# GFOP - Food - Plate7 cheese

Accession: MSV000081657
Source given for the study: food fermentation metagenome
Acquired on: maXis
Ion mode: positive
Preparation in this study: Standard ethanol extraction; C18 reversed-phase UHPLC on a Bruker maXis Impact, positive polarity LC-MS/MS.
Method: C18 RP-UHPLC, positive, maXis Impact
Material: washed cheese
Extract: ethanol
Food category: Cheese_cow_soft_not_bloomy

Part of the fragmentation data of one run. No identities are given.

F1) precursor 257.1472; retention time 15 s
162.0509; 6.51 / 143.0802; 11.99 / 141.0681; 2.61 / 140.9015; 6.77 / 140.0677; 13.90
138.9044; 7.23 / 118.0859; 100.00 / 82.9455; 13.78 / 80.9483; 35.45

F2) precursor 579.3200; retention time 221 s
541.3493; 23.05 / 428.2621; 24.79 / 421.1723; 12.47 / 411.2324; 13.34 / 369.2409; 6.87
354.2157; 12.55 / 293.1323; 6.59 / 292.1288; 30.69 / 275.1038; 13.55 / 258.1093; 7.62
258.0789; 7.34 / 230.1127; 10.17 / 197.1286; 11.22 / 181.0973; 47.63 / 175.1177; 10.40
169.1316; 19.73 / 137.0777; 10.25 / 136.0748; 100.00

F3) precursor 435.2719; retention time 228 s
435.2714; 13.46 / 326.2085; 94.58 / 319.3018; 3.82 / 305.1585; 5.83 / 288.2029; 20.25
270.1891; 3.53 / 253.1667; 10.32 / 230.1580; 5.16 / 229.1542; 100.00 / 211.1440; 12.59
195.1133; 5.69 / 183.1488; 24.13 / 129.1007; 4.35 / 126.0541; 6.57 / 116.0693; 6.46
98.0637; 6.22 / 86.0959; 7.67 / 70.0667; 15.80

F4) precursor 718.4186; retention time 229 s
612.8442; 10.52 / 612.3455; 14.27 / 525.3214; 6.40 / 524.3189; 15.75 / 514.7857; 13.67
514.2809; 17.72 / 504.2491; 15.08 / 425.2504; 10.77 / 354.2104; 11.29 / 310.2125; 14.36
245.1309; 12.95 / 244.1288; 100.00 / 226.1152; 12.15 / 213.1593; 16.47 / 197.1282; 17.52
185.1646; 23.54 / 169.1332; 24.50 / 147.0767; 10.43

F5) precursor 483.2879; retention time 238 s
441.2564; 7.62 / 426.2647; 11.18 / 409.2456; 17.81 / 392.2333; 6.74 / 391.2344; 10.91
365.2181; 5.70 / 312.1924; 12.99 / 308.1948; 14.14 / 294.1767; 6.74 / 216.1395; 17.59
215.1383; 100.00 / 212.1461; 5.75 / 212.1032; 6.85 / 211.1443; 30.13 / 183.1498; 38.18
169.1340; 10.08 / 86.0947; 10.25 / 70.0664; 16.49

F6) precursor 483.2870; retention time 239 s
440.2451; 7.62 / 426.2782; 9.89 / 421.2821; 4.53 / 409.2533; 9.66 / 391.2322; 8.39
316.1874; 4.90 / 312.1927; 8.03 / 308.1960; 16.11 / 294.1849; 5.40 / 216.1447; 12.76
215.1392; 100.00 / 212.1473; 4.83 / 211.1441; 21.88 / 195.1140; 9.36 / 183.1482; 25.42
126.0547; 5.36 / 86.0966; 4.83 / 70.0654; 15.25

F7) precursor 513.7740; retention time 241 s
423.2356; 22.46 / 366.2168; 21.18 / 365.2195; 18.40 / 337.2228; 31.20 / 269.1602; 8.97
252.1351; 14.43 / 245.1286; 18.84 / 235.1440; 37.55 / 218.1366; 9.13 / 217.1335; 48.93
187.1067; 10.83 / 183.1503; 16.05 / 159.1130; 10.68 / 156.0772; 63.77 / 155.0811; 29.17
136.0751; 100.00 / 120.0813; 10.28 / 110.0714; 10.66

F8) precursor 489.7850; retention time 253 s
453.2451; 20.68 / 425.2534; 14.69 / 341.1631; 19.69 / 340.1624; 74.22 / 327.2127; 15.49
326.2072; 57.91 / 312.1658; 10.68 / 243.1074; 8.86 / 230.1588; 7.70 / 229.1546; 100.00
226.1186; 60.11 / 213.1289; 8.37 / 201.1236; 8.69 / 198.1241; 15.84 / 173.1286; 49.73
115.0865; 8.45 / 86.0973; 11.32 / 70.0667; 14.51

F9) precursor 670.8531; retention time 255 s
635.3350; 23.05 / 634.3301; 64.21 / 537.2797; 9.30 / 521.2619; 9.45 / 502.2784; 12.49
480.2581; 9.85 / 439.7278; 10.41 / 365.2184; 12.24 / 337.2234; 13.99 / 300.1914; 53.03
270.1199; 37.99 / 245.1282; 12.96 / 235.1445; 10.42 / 217.1329; 20.64 / 202.1259; 10.43
201.1231; 100.00 / 173.1283; 59.96 / 136.0755; 21.86

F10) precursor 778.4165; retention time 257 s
778.4156; 54.10 / 769.4347; 21.01 / 730.3773; 10.08 / 632.8572; 10.96 / 573.3132; 12.68
568.8357; 18.10 / 568.3346; 29.57 / 422.1755; 14.87 / 421.1721; 60.60 / 293.1320; 19.42
292.1290; 100.00 / 275.1022; 22.77 / 264.1357; 11.60 / 258.1082; 17.05 / 197.1281; 25.95
181.0971; 58.89 / 169.1333; 25.88 / 136.0754; 83.40

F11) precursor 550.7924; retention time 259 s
399.2039; 9.42 / 365.2190; 24.63 / 338.2256; 7.17 / 337.2233; 36.47 / 263.1387; 9.74
252.1336; 12.40 / 245.1273; 14.06 / 240.1703; 7.37 / 235.1438; 19.30 / 231.1165; 11.36
230.1132; 100.00 / 217.1329; 19.02 / 213.0865; 13.09 / 183.1490; 17.25 / 155.0811; 24.48
136.0758; 30.22 / 133.0603; 8.02 / 70.0660; 10.58

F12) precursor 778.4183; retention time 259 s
778.4202; 39.33 / 769.4355; 19.85 / 647.3412; 14.77 / 568.8315; 15.03 / 568.3345; 25.10
534.2562; 18.95 / 422.1751; 14.06 / 421.1722; 57.08 / 293.1312; 14.36 / 292.1293; 100.00
277.1552; 19.18 / 275.1024; 21.75 / 258.1084; 27.88 / 249.1592; 17.77 / 197.1285; 20.14
181.0976; 54.25 / 169.1332; 19.18 / 136.0755; 81.05

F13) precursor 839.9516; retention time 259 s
839.9498; 16.15 / 816.4366; 6.97 / 734.3757; 8.95 / 733.8746; 11.32 / 653.3462; 6.61
652.8428; 10.42 / 652.3434; 16.38 / 530.7827; 5.07 / 530.2840; 6.48 / 408.1922; 5.28
376.2235; 10.31 / 245.1298; 20.68 / 244.1288; 100.00 / 217.1337; 16.67 / 213.1598; 33.33
185.1643; 20.85 / 147.0762; 12.82 / 136.0754; 22.05

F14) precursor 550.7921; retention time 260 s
399.2039; 12.24 / 365.2177; 23.99 / 338.2267; 10.10 / 337.2233; 39.94 / 263.1375; 11.70
252.1328; 15.66 / 245.1285; 15.98 / 240.1712; 8.42 / 235.1436; 20.09 / 231.1169; 15.16
230.1133; 100.00 / 217.1333; 24.93 / 213.0855; 16.99 / 183.1489; 23.19 / 155.0816; 29.69
136.0754; 34.08 / 133.0602; 10.27 / 70.0659; 11.99

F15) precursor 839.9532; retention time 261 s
839.9496; 12.01 / 816.4345; 9.58 / 734.8694; 6.65 / 734.3745; 14.07 / 652.8402; 13.66
652.3468; 16.37 / 408.1920; 8.30 / 376.2173; 7.52 / 245.1307; 21.83 / 244.1278; 100.00
244.0802; 6.19 / 217.1323; 12.98 / 214.1611; 5.36 / 213.1592; 22.51 / 186.1686; 6.01
185.1653; 26.78 / 147.0741; 13.29 / 136.0755; 27.61

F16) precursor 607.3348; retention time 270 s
594.3253; 6.70 / 399.2035; 7.20 / 365.2183; 18.64 / 338.2254; 5.27 / 337.2232; 26.22
252.1340; 8.83 / 245.1283; 9.87 / 231.1156; 10.60 / 230.1132; 100.00 / 217.1332; 10.10
213.1592; 15.22 / 213.0862; 12.61 / 185.1645; 14.45 / 183.1489; 10.90 / 155.0814; 11.36
136.0755; 14.83 / 133.0603; 5.87 / 70.0662; 5.70

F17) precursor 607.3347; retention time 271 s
594.3268; 6.16 / 399.2034; 7.72 / 365.2179; 17.44 / 338.2263; 5.56 / 337.2240; 27.91
252.1340; 9.52 / 245.1285; 10.63 / 231.1161; 11.34 / 230.1133; 100.00 / 217.1332; 13.34
213.1593; 15.25 / 213.0870; 14.21 / 185.1643; 16.13 / 183.1491; 14.05 / 155.0810; 15.77
136.0756; 18.30 / 133.0607; 7.12 / 70.0659; 9.45

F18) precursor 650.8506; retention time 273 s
609.3397; 9.30 / 594.3257; 12.88 / 399.2028; 6.88 / 365.2189; 21.89 / 338.2263; 6.18
337.2239; 27.32 / 300.1917; 25.39 / 252.1337; 8.04 / 245.1282; 6.74 / 231.1162; 11.53
230.1135; 100.00 / 217.1329; 7.32 / 213.0866; 10.27 / 201.1233; 35.50 / 183.1490; 9.41
173.1284; 19.36 / 155.0813; 8.82 / 70.0661; 5.44

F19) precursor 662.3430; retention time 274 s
622.0325; 14.89 / 617.3141; 7.84 / 616.3036; 15.21 / 594.3219; 9.18 / 512.2456; 8.76
365.2166; 12.94 / 337.2249; 17.87 / 301.1935; 13.57 / 300.1908; 39.97 / 235.1445; 12.32
231.1160; 11.11 / 230.1133; 100.00 / 213.0857; 11.54 / 202.1279; 12.12 / 201.1232; 93.21
174.1311; 7.97 / 173.1284; 75.10 / 136.0753; 24.57

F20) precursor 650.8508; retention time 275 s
609.3418; 9.28 / 594.3289; 11.83 / 399.2042; 7.25 / 365.2187; 22.06 / 338.2259; 6.37
337.2232; 34.91 / 300.1918; 23.45 / 252.1351; 11.46 / 245.1263; 8.93 / 231.1157; 11.22
230.1130; 100.00 / 217.1330; 9.31 / 213.0876; 13.00 / 201.1236; 41.38 / 183.1486; 12.41
173.1283; 24.27 / 155.0811; 13.49 / 136.0756; 6.52

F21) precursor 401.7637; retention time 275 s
364.2351; 8.23 / 348.2012; 8.91 / 330.1898; 7.53 / 252.1543; 17.21 / 251.1500; 100.00
234.1249; 7.94 / 224.1571; 12.56 / 223.1547; 90.58 / 211.1432; 19.09 / 206.1279; 8.25
183.1496; 26.88 / 178.1337; 25.88 / 166.0617; 11.44 / 138.0640; 6.74 / 132.1006; 7.65
110.0711; 68.07 / 86.0970; 9.67 / 70.0665; 12.20

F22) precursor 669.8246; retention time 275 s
669.8238; 6.52 / 661.8087; 6.95 / 661.3073; 7.11 / 625.8213; 6.43 / 625.3140; 12.54
623.0289; 11.99 / 622.0287; 72.31 / 613.3005; 3.88 / 541.2720; 10.05 / 474.2787; 27.47
473.2768; 100.00 / 376.2236; 20.17 / 360.1951; 4.27 / 279.1693; 9.12 / 245.1264; 9.89
217.1310; 5.73 / 126.0562; 4.20 / 120.0804; 4.00

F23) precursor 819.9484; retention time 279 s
776.4321; 3.11 / 655.3409; 3.84 / 609.3375; 4.13 / 473.2760; 2.91 / 412.2170; 2.71
376.2246; 2.93 / 365.2182; 6.90 / 337.2241; 6.66 / 299.1342; 5.31 / 281.1239; 4.81
245.1321; 17.70 / 244.1290; 100.00 / 227.1018; 4.95 / 213.1608; 4.63 / 212.1043; 3.20
185.1654; 2.48 / 147.0758; 14.97 / 136.0756; 3.95

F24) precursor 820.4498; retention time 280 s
776.4373; 3.40 / 758.4242; 2.95 / 655.3435; 5.03 / 609.3431; 5.19 / 412.2187; 2.81
394.2035; 2.78 / 366.2184; 3.06 / 365.2193; 9.80 / 337.2240; 9.22 / 299.1385; 3.64
281.1250; 5.84 / 245.1303; 16.19 / 244.1295; 100.00 / 227.1044; 5.04 / 213.1603; 5.44
185.1642; 3.65 / 147.0764; 13.12 / 136.0747; 3.54

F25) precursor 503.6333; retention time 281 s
416.2990; 4.17 / 399.2724; 2.55 / 371.1910; 4.70 / 334.1752; 6.32 / 277.1534; 3.59
258.1081; 4.44 / 253.1656; 5.32 / 249.1593; 14.49 / 243.1326; 3.04 / 240.0956; 2.70
221.0913; 6.04 / 214.1530; 2.39 / 193.0968; 17.27 / 137.0789; 10.07 / 136.0755; 100.00
119.0483; 5.30 / 91.0542; 4.57 / 86.0967; 10.29

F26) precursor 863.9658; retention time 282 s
776.4285; 2.62 / 707.3693; 2.81 / 655.3434; 5.22 / 609.3373; 4.63 / 463.2545; 3.33
412.2211; 3.66 / 365.2170; 8.07 / 337.2218; 6.04 / 300.1932; 14.43 / 299.1331; 3.78
281.1217; 2.78 / 245.1325; 15.65 / 244.1286; 100.00 / 227.1023; 4.15 / 201.1234; 8.19
173.1290; 2.61 / 147.0756; 13.31 / 130.0487; 3.19

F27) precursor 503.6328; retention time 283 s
416.2951; 3.62 / 371.1946; 5.03 / 334.1760; 10.24 / 253.1663; 5.19 / 250.1649; 3.14
249.1592; 17.04 / 225.1717; 3.81 / 221.0925; 7.60 / 215.1362; 3.11 / 204.1404; 2.63
193.0977; 16.61 / 147.1099; 2.71 / 137.0780; 10.47 / 136.0755; 100.00 / 119.0479; 6.64
102.0528; 2.79 / 91.0551; 4.03 / 86.0970; 11.44

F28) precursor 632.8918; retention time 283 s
517.8126; 34.77 / 504.3126; 21.13 / 503.8147; 30.10 / 461.7698; 44.95 / 461.2701; 100.00
447.7706; 20.85 / 447.2727; 30.54 / 441.3059; 18.52 / 412.7436; 31.10 / 404.7269; 40.36
399.2459; 30.40 / 398.7452; 37.94 / 376.2222; 20.64 / 231.1692; 61.57 / 211.1437; 34.62
183.1504; 47.34 / 86.0955; 44.24 / 70.0670; 21.91

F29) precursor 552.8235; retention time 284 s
529.3439; 9.61 / 515.3754; 7.46 / 514.3752; 13.24 / 401.2893; 24.32 / 371.1916; 13.66
288.2020; 24.10 / 271.1743; 13.76 / 258.1060; 10.75 / 253.1650; 6.66 / 243.1342; 10.17
221.0911; 24.41 / 215.1416; 10.75 / 214.1550; 7.78 / 194.0991; 8.29 / 193.0971; 100.00
137.0773; 9.29 / 136.0756; 93.65 / 86.0968; 18.09

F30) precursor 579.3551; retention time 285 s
575.3309; 10.48 / 479.2810; 12.59 / 478.2792; 62.94 / 450.2829; 11.84 / 393.7413; 11.79
393.2417; 23.68 / 366.1943; 26.03 / 365.1937; 85.99 / 347.1812; 34.11 / 260.1605; 18.76
251.1482; 13.10 / 223.1560; 9.59 / 211.1463; 23.35 / 183.1484; 21.72 / 147.0763; 100.00
130.0484; 47.31 / 110.0718; 26.34 / 86.0972; 16.33

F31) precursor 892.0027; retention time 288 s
892.0024; 78.76 / 730.3780; 14.87 / 681.9210; 21.75 / 681.4167; 37.60 / 617.2933; 15.34
422.1749; 17.02 / 421.1714; 80.52 / 404.1463; 14.05 / 342.2387; 48.27 / 292.1286; 100.00
275.1019; 19.53 / 264.1337; 14.07 / 211.1423; 18.53 / 197.1284; 24.85 / 183.1500; 19.46
181.0966; 44.17 / 169.1340; 29.32 / 136.0753; 72.07

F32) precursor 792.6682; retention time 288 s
526.2683; 6.17 / 461.2875; 5.02 / 395.2289; 9.03 / 342.1838; 17.90 / 341.1822; 100.00
296.1585; 10.03 / 278.1514; 5.76 / 251.1503; 50.78 / 245.1305; 8.94 / 244.1284; 51.07
224.1562; 4.49 / 223.1553; 44.92 / 211.1443; 8.83 / 183.1509; 4.99 / 178.1344; 5.12
147.0768; 7.01 / 120.0811; 14.48 / 110.0717; 9.83

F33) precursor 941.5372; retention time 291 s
941.5374; 100.00 / 882.9975; 12.98 / 882.4971; 12.74 / 826.4559; 14.18 / 825.9536; 16.11
731.4548; 14.86 / 730.9532; 18.18 / 730.3780; 17.46 / 617.2936; 10.99 / 615.8717; 9.95
441.3079; 20.29 / 422.1756; 10.31 / 421.1724; 48.71 / 292.1293; 57.96 / 231.1705; 11.85
211.1443; 9.61 / 181.0973; 18.31 / 136.0755; 29.86

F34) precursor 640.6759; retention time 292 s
484.2439; 3.47 / 421.1756; 4.54 / 293.1321; 4.24 / 292.1297; 24.13 / 275.1024; 7.36
264.1322; 4.20 / 258.1059; 3.70 / 258.0774; 4.47 / 247.1101; 3.45 / 230.1155; 4.22
197.1281; 4.22 / 182.1004; 3.33 / 181.0968; 36.50 / 169.1324; 10.69 / 147.0434; 5.48
137.0794; 7.28 / 136.0754; 100.00 / 86.0970; 4.27

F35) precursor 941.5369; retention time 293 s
941.5367; 100.00 / 882.9972; 14.81 / 882.4959; 14.70 / 826.4557; 16.47 / 825.9544; 17.37
731.4540; 17.76 / 730.9543; 20.51 / 730.3771; 20.70 / 617.2932; 15.08 / 441.3073; 28.34
422.1745; 15.43 / 421.1719; 66.31 / 292.1292; 85.30 / 231.1708; 17.27 / 211.1441; 14.15
197.1286; 15.32 / 181.0967; 27.20 / 136.0753; 43.92

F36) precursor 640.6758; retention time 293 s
635.8268; 4.85 / 612.3282; 6.68 / 516.2885; 4.44 / 484.5781; 4.55 / 421.1734; 5.86
341.1798; 4.40 / 292.1292; 26.12 / 275.1031; 6.35 / 264.1305; 5.08 / 258.1062; 5.34
230.1157; 5.08 / 197.1292; 10.00 / 182.1007; 5.45 / 181.0968; 42.21 / 169.1319; 8.62
147.0442; 5.86 / 137.0783; 11.12 / 136.0750; 100.00

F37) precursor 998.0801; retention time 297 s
998.0800; 100.00 / 939.5409; 12.37 / 883.0023; 13.06 / 882.4984; 12.45 / 843.4619; 16.82
731.4549; 11.76 / 730.9546; 14.72 / 730.3796; 18.25 / 535.2607; 14.28 / 534.2561; 59.62
441.3098; 33.59 / 421.1729; 15.78 / 406.2177; 20.17 / 405.2137; 55.71 / 277.1563; 18.73
258.1081; 34.47 / 249.1607; 22.00 / 211.1435; 12.18

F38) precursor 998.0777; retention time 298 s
998.0768; 100.00 / 882.9991; 17.42 / 882.4944; 14.78 / 843.4722; 16.49 / 731.4504; 13.95
730.3772; 15.81 / 535.2610; 16.88 / 534.2570; 54.39 / 441.3080; 31.57 / 406.2141; 15.81
405.2118; 55.37 / 292.1295; 14.29 / 277.1543; 32.01 / 258.1076; 40.23 / 249.1591; 32.20
231.1704; 17.03 / 136.0764; 16.83 / 101.0725; 13.95

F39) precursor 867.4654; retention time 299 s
641.3638; 21.50 / 640.3683; 52.64 / 526.2715; 17.40 / 491.2634; 18.76 / 410.2026; 28.05
395.2264; 18.04 / 392.1931; 57.47 / 323.1705; 41.11 / 296.1592; 18.62 / 295.1418; 15.06
252.1511; 16.25 / 251.1499; 100.00 / 226.1173; 16.09 / 223.1551; 89.16 / 187.1076; 15.06
159.1116; 15.73 / 120.0806; 33.79 / 110.0714; 20.56

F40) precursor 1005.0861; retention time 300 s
1005.0866; 19.62 / 1002.5939; 69.29 / 1001.5864; 100.00 / 784.4639; 15.17 / 783.4666; 16.71
671.3774; 13.68 / 670.3795; 20.14 / 652.3669; 12.68 / 647.3410; 14.65 / 634.3561; 18.21
553.2952; 12.68 / 524.3085; 12.08 / 484.2749; 24.99 / 466.2661; 17.64 / 356.2229; 12.15
243.1336; 20.52 / 242.1499; 20.24 / 227.1771; 11.96

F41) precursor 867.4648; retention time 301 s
641.3699; 21.42 / 640.3665; 44.68 / 526.2697; 11.72 / 491.2613; 20.20 / 410.2065; 30.76
395.2271; 17.92 / 392.1933; 52.00 / 323.1710; 36.52 / 295.1386; 17.08 / 278.1510; 14.58
251.1509; 100.00 / 223.1561; 82.67 / 212.1415; 14.00 / 211.1458; 13.27 / 187.1088; 11.41
159.1130; 11.23 / 120.0795; 24.46 / 110.0706; 14.76

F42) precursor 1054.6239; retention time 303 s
1054.6216; 100.00 / 996.0826; 10.45 / 956.5443; 12.99 / 939.5365; 14.39 / 939.0377; 10.79
648.3433; 19.29 / 647.3410; 58.54 / 534.2553; 14.99 / 518.2983; 21.47 / 441.3073; 29.44
421.1726; 29.20 / 390.2392; 14.59 / 292.1288; 29.91 / 258.1076; 13.64 / 227.1752; 27.05
211.1431; 10.27 / 199.1800; 17.29 / 136.0756; 19.65

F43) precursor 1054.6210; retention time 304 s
1054.6202; 100.00 / 956.5433; 16.27 / 939.5386; 16.03 / 939.0347; 15.75 / 648.3434; 26.64
647.3407; 72.66 / 619.3441; 17.59 / 534.2582; 17.90 / 518.2983; 28.44 / 441.3078; 33.30
421.1728; 36.52 / 407.2659; 12.88 / 390.2382; 18.95 / 292.1285; 42.75 / 258.1083; 17.63
227.1754; 35.60 / 199.1806; 23.49 / 136.0752; 25.83

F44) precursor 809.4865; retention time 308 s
752.4391; 3.26 / 751.4324; 6.26 / 638.3543; 5.58 / 573.3458; 4.54 / 572.3517; 3.24
537.2999; 3.29 / 475.2810; 6.34 / 474.2797; 35.01 / 473.2759; 100.00 / 377.2258; 3.61
376.2235; 15.15 / 360.1952; 3.80 / 342.1799; 4.86 / 279.1716; 3.83 / 245.1281; 5.71
217.1342; 3.92 / 211.1457; 3.13 / 120.0816; 3.84

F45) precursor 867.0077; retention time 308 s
865.4767; 4.63 / 863.4905; 5.38 / 862.9840; 3.98 / 640.3693; 4.10 / 638.3477; 7.09
572.3404; 3.40 / 475.2834; 6.09 / 474.2809; 31.03 / 473.2759; 100.00 / 377.2219; 5.84
376.2238; 15.04 / 342.1803; 5.68 / 308.1958; 3.45 / 251.1492; 4.85 / 245.1289; 5.62
200.1363; 7.84 / 195.1132; 4.40 / 120.0802; 5.20

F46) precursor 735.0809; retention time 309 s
638.3532; 18.19 / 584.3218; 28.69 / 583.3218; 100.00 / 523.8160; 23.32 / 486.2751; 25.42
474.2796; 20.84 / 472.2908; 25.05 / 455.2661; 41.02 / 427.2755; 17.83 / 342.1835; 29.93
326.1707; 21.33 / 249.1248; 34.33 / 245.1289; 22.71 / 227.1028; 55.62 / 211.1439; 19.21
199.1083; 23.01 / 150.0575; 24.46 / 120.0816; 22.53

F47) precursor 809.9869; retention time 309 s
752.4352; 2.83 / 751.4399; 8.39 / 638.3499; 6.37 / 572.3452; 3.14 / 475.2831; 5.54
474.2776; 28.34 / 473.2756; 100.00 / 409.2427; 2.83 / 377.2276; 3.81 / 376.2224; 20.39
360.1917; 3.56 / 342.1819; 7.59 / 279.1683; 3.81 / 245.1277; 6.70 / 217.1347; 3.53
211.1454; 3.95 / 195.1122; 4.18 / 126.0552; 2.86

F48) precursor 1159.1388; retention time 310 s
1059.5449; 12.94 / 1058.5431; 33.13 / 1057.5391; 63.09 / 1033.6068; 10.54 / 1032.6136; 13.51
865.4727; 11.52 / 809.4176; 7.48 / 638.3535; 12.62 / 603.2795; 7.50 / 584.3259; 14.22
583.3257; 48.39 / 477.2241; 7.75 / 476.2244; 19.89 / 475.2213; 100.00 / 455.2665; 8.37
327.1737; 7.66 / 326.1731; 37.99 / 227.1020; 39.14

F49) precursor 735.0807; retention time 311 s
638.3534; 26.59 / 584.3284; 51.90 / 583.3250; 100.00 / 523.8173; 17.70 / 486.2720; 18.23
475.2218; 28.47 / 472.2935; 20.95 / 455.2664; 45.92 / 424.7518; 19.78 / 342.1829; 33.33
326.1715; 22.05 / 249.1275; 45.14 / 227.1028; 69.97 / 211.1438; 26.90 / 199.1054; 28.20
183.1494; 21.40 / 150.0586; 31.98 / 120.0808; 19.46

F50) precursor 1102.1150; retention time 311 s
1059.5475; 7.34 / 1058.5410; 20.10 / 1057.5409; 32.54 / 1047.6268; 7.57 / 1046.6267; 11.10
751.4411; 8.56 / 603.2849; 8.17 / 584.3242; 12.09 / 583.3236; 42.24 / 477.2211; 9.03
476.2247; 25.20 / 475.2228; 100.00 / 455.2667; 11.60 / 342.1815; 9.99 / 327.1759; 6.90
326.1713; 35.01 / 227.1027; 32.35 / 199.1075; 6.85

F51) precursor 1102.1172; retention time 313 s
1059.5461; 12.73 / 1058.5420; 23.63 / 1057.5393; 35.60 / 1046.6318; 8.10 / 908.4890; 6.86
751.4316; 9.73 / 603.2877; 10.13 / 584.3271; 11.44 / 583.3239; 34.79 / 477.2265; 7.67
476.2240; 24.27 / 475.2225; 100.00 / 472.2932; 7.81 / 455.2638; 11.80 / 327.1742; 6.68
326.1719; 34.86 / 227.1022; 39.40 / 199.1084; 6.79

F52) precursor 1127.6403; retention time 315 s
1127.6539; 100.00 / 1103.6168; 11.66 / 1013.0739; 12.61 / 1012.5768; 11.84 / 795.4122; 24.88
794.4091; 56.64 / 665.3666; 22.29 / 537.3081; 19.29 / 534.2555; 11.48 / 441.3081; 35.69
421.1721; 19.49 / 405.2128; 15.48 / 375.2470; 13.29 / 374.2441; 51.17 / 292.1288; 16.33
261.1601; 61.67 / 258.1080; 11.72 / 233.1646; 21.98

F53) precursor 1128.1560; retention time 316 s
1128.1562; 100.00 / 1094.6689; 10.61 / 1013.0745; 11.77 / 795.4125; 21.84 / 794.4105; 50.54
665.3656; 19.80 / 537.3065; 15.60 / 509.3131; 11.96 / 441.3078; 34.86 / 421.1718; 16.08
405.2142; 14.06 / 375.2475; 12.98 / 374.2439; 57.71 / 292.1292; 16.67 / 262.1624; 10.50
261.1591; 68.16 / 233.1641; 18.85 / 211.1444; 11.13

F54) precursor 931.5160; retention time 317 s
836.4423; 42.72 / 779.8994; 44.19 / 779.3970; 48.56 / 734.3755; 37.77 / 723.3569; 36.16
722.8552; 51.12 / 649.8246; 55.52 / 649.3237; 80.91 / 613.8028; 47.58 / 441.3079; 38.72
292.1284; 36.57 / 261.1224; 49.44 / 233.1285; 66.75 / 231.1702; 100.00 / 171.1131; 46.70
169.1332; 38.53 / 143.1178; 86.04 / 136.0753; 54.30

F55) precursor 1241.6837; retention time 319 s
1241.6860; 95.36 / 1152.6965; 50.72 / 1151.6930; 90.52 / 1132.0759; 66.72 / 1131.5757; 100.00
1131.0759; 90.22 / 921.4957; 67.42 / 920.9920; 70.51 / 864.9519; 73.45 / 864.4524; 85.63
808.4114; 59.38 / 807.9091; 69.46 / 734.8771; 57.29 / 734.3745; 75.25 / 731.4550; 67.02
730.9539; 87.28 / 649.3218; 70.91 / 441.3080; 90.57

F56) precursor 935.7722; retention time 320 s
779.8995; 33.64 / 650.3248; 39.89 / 649.8228; 57.28 / 649.3232; 55.71 / 614.3023; 32.01
613.8081; 31.42 / 292.1294; 35.50 / 261.1234; 42.02 / 233.1288; 80.03 / 231.1701; 71.14
211.1443; 33.98 / 197.1277; 29.83 / 183.1495; 28.42 / 171.1127; 47.09 / 169.1335; 38.18
143.1175; 100.00 / 136.0755; 38.82 / 86.0964; 33.42

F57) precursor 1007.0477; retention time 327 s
933.5426; 27.12 / 809.4185; 26.68 / 638.3524; 41.19 / 584.3287; 35.50 / 583.3276; 100.00
537.3000; 23.14 / 475.2237; 98.78 / 455.2651; 36.25 / 453.2443; 31.93 / 342.1794; 33.25
340.1607; 60.84 / 337.2218; 21.73 / 326.1716; 54.69 / 300.1922; 58.54 / 249.1257; 31.20
227.1019; 60.64 / 226.1180; 28.78 / 201.1259; 33.54

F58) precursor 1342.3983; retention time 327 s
1071.5873; 8.89 / 1059.5494; 8.27 / 1058.5427; 20.75 / 1057.5392; 36.35 / 1033.6132; 13.16
1032.6089; 20.95 / 707.3774; 7.98 / 638.3484; 20.30 / 603.2838; 8.55 / 584.3279; 21.44
583.3245; 55.86 / 476.2270; 22.73 / 475.2223; 100.00 / 455.2650; 14.09 / 409.2449; 8.09
326.1721; 27.71 / 300.1937; 13.48 / 227.1021; 26.15

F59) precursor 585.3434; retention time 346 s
466.2644; 24.28 / 369.2156; 22.67 / 355.2369; 21.96 / 338.2091; 17.79 / 282.1794; 21.13
243.1347; 76.37 / 242.1474; 40.26 / 225.1246; 16.19 / 216.0986; 17.92 / 215.1393; 100.00
205.1180; 26.20 / 198.0883; 24.28 / 197.1283; 18.75 / 187.1063; 26.78 / 185.1628; 16.05
159.1131; 18.30 / 101.0697; 18.57 / 86.0967; 63.18

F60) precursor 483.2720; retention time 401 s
312.2607; 19.86 / 311.2573; 100.00 / 237.2207; 5.51 / 184.0733; 38.82 / 173.0215; 9.83
155.0103; 23.62 / 124.9990; 6.27 / 104.1074; 8.44 / 98.9857; 8.78

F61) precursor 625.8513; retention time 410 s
625.8499; 37.96 / 624.0364; 15.15 / 623.0317; 100.00 / 622.0291; 38.99 / 570.3109; 4.02
569.8094; 11.30 / 569.3080; 16.42 / 560.8085; 4.86 / 541.0091; 9.20 / 540.0063; 7.09
503.2871; 3.61 / 502.7911; 5.92 / 477.9918; 3.43 / 455.7473; 5.56 / 446.7475; 3.90
399.2039; 4.29 / 396.7101; 6.61 / 86.0972; 3.59

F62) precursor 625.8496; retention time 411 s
625.8500; 100.00 / 624.0347; 9.70 / 623.0319; 57.37 / 622.0300; 26.07 / 616.8419; 9.24
570.3115; 9.97 / 569.8091; 25.49 / 569.3079; 44.02 / 560.3018; 9.97 / 503.2889; 9.99
502.7903; 15.87 / 456.2524; 9.30 / 455.7506; 18.71 / 446.7462; 9.53 / 446.2460; 13.72
399.2079; 15.38 / 396.7139; 16.89 / 86.0968; 10.76

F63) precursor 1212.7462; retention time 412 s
995.6226; 9.51 / 994.6185; 17.44 / 881.5363; 13.38 / 872.5475; 9.31 / 864.5262; 19.41
863.5248; 40.55 / 783.4673; 10.46 / 782.4675; 19.92 / 764.4566; 12.49 / 696.4368; 10.98
695.4350; 29.35 / 646.3778; 16.20 / 568.3791; 30.47 / 567.3761; 100.00 / 455.2953; 21.11
454.2916; 86.62 / 355.2350; 14.06 / 341.2077; 48.10

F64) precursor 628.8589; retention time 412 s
626.8524; 27.39 / 626.3511; 62.94 / 625.8491; 100.00 / 616.8416; 9.49 / 570.3124; 9.46
569.8080; 25.59 / 569.3077; 46.29 / 560.3015; 13.57 / 502.7893; 17.29 / 456.2520; 11.06
455.7492; 19.27 / 446.7468; 13.28 / 446.2469; 16.02 / 399.2081; 18.21 / 397.2141; 13.18
396.7133; 22.11 / 184.1693; 9.14 / 86.0966; 15.59

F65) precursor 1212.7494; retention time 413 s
994.6190; 13.50 / 864.5281; 20.15 / 863.5253; 37.99 / 783.4712; 9.66 / 782.4655; 19.04
764.4564; 12.52 / 696.4379; 17.00 / 695.4344; 30.40 / 646.3734; 15.34 / 568.3788; 37.79
567.3764; 94.14 / 455.2952; 26.32 / 454.2905; 100.00 / 428.2540; 9.66 / 355.2337; 12.72
342.2111; 15.83 / 341.2065; 57.71 / 315.1681; 8.98

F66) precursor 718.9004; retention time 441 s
718.8990; 100.00 / 710.3919; 12.74 / 709.8939; 14.70 / 675.8936; 9.30 / 675.3851; 8.01
666.8853; 8.26 / 666.3867; 7.54 / 652.8824; 11.76 / 652.3824; 11.74 / 616.8453; 8.24
603.8485; 8.72 / 603.3486; 11.91 / 602.8468; 23.01 / 560.3043; 9.77 / 548.7997; 14.14
502.7873; 6.52 / 212.1655; 6.96 / 86.0976; 7.50

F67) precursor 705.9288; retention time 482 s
700.8806; 24.52 / 644.0028; 21.78 / 642.3641; 28.12 / 592.8184; 41.02 / 540.2927; 23.46
470.2906; 25.37 / 454.2958; 21.98 / 369.2111; 28.76 / 358.2094; 22.20 / 357.2020; 100.00
341.2128; 30.86 / 243.1330; 34.67 / 228.1592; 68.70 / 212.1626; 23.46 / 200.1655; 72.31
182.1541; 21.78 / 133.0832; 25.59 / 86.0968; 44.60

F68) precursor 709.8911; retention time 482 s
709.8912; 17.53 / 707.4922; 100.00 / 699.8800; 5.62 / 642.3689; 6.19 / 593.8349; 7.02
593.3435; 4.49 / 592.8328; 6.25 / 550.2858; 4.14 / 540.2983; 6.73 / 539.7932; 5.92
423.7462; 5.33 / 357.1996; 5.80 / 341.2047; 6.28 / 243.1336; 4.61 / 228.1566; 4.58
210.1475; 6.49 / 200.1667; 4.58 / 182.1514; 6.60

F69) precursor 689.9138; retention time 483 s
567.3779; 8.80 / 454.2913; 10.12 / 453.2757; 10.45 / 452.2769; 26.81 / 355.2340; 7.95
341.2053; 11.83 / 339.1912; 48.22 / 297.1541; 10.84 / 296.1963; 8.94 / 243.1348; 9.20
212.1630; 19.84 / 211.1518; 9.86 / 210.1497; 100.00 / 205.1205; 7.42 / 187.1076; 8.67
182.1537; 36.40 / 97.0625; 8.01 / 86.0979; 13.79

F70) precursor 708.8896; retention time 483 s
708.8871; 100.00 / 700.3774; 16.10 / 699.8871; 24.69 / 665.3661; 17.02 / 656.3681; 14.42
642.8740; 15.95 / 642.3734; 19.03 / 593.3369; 25.00 / 592.8353; 32.82 / 540.2950; 12.12
539.7944; 21.77 / 357.2015; 16.87 / 228.1614; 18.87 / 212.1651; 18.41 / 210.1471; 29.76
200.1647; 15.95 / 184.1704; 13.81 / 182.1543; 33.91

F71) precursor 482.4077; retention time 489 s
283.1741; 100.00 / 177.1094; 25.66 / 133.0845; 75.68 / 89.0581; 40.33

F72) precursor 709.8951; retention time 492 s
709.8946; 100.00 / 701.3906; 10.81 / 700.8920; 14.48 / 657.8766; 4.35 / 657.3704; 4.63
644.3788; 5.14 / 643.8758; 11.53 / 643.3753; 15.20 / 594.8435; 6.32 / 594.3416; 13.37
593.8409; 20.92 / 551.2967; 4.61 / 540.2988; 8.31 / 539.7946; 14.00 / 502.7874; 4.81
423.7424; 7.37 / 184.1687; 4.48 / 86.0973; 6.27

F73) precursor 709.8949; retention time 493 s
709.8949; 100.00 / 701.8907; 4.90 / 701.3895; 8.55 / 700.8871; 10.71 / 657.3741; 5.83
644.3781; 5.01 / 643.8773; 12.56 / 643.3759; 14.37 / 594.8435; 5.24 / 594.3447; 17.36
593.8413; 23.24 / 540.2951; 7.41 / 539.7957; 13.53 / 473.2753; 5.69 / 423.7433; 6.25
212.1639; 6.79 / 184.1702; 5.83 / 86.0965; 5.27

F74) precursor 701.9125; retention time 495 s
522.2867; 7.62 / 455.2971; 11.00 / 454.2910; 35.28 / 409.2082; 11.25 / 363.1916; 7.04
342.2112; 16.65 / 341.2076; 73.73 / 243.1327; 9.28 / 242.1475; 9.17 / 215.1393; 7.51
213.1677; 13.94 / 212.1646; 100.00 / 205.1170; 16.91 / 185.1717; 7.04 / 184.1690; 53.61
102.0544; 14.18 / 86.0976; 37.43 / 72.0821; 6.46
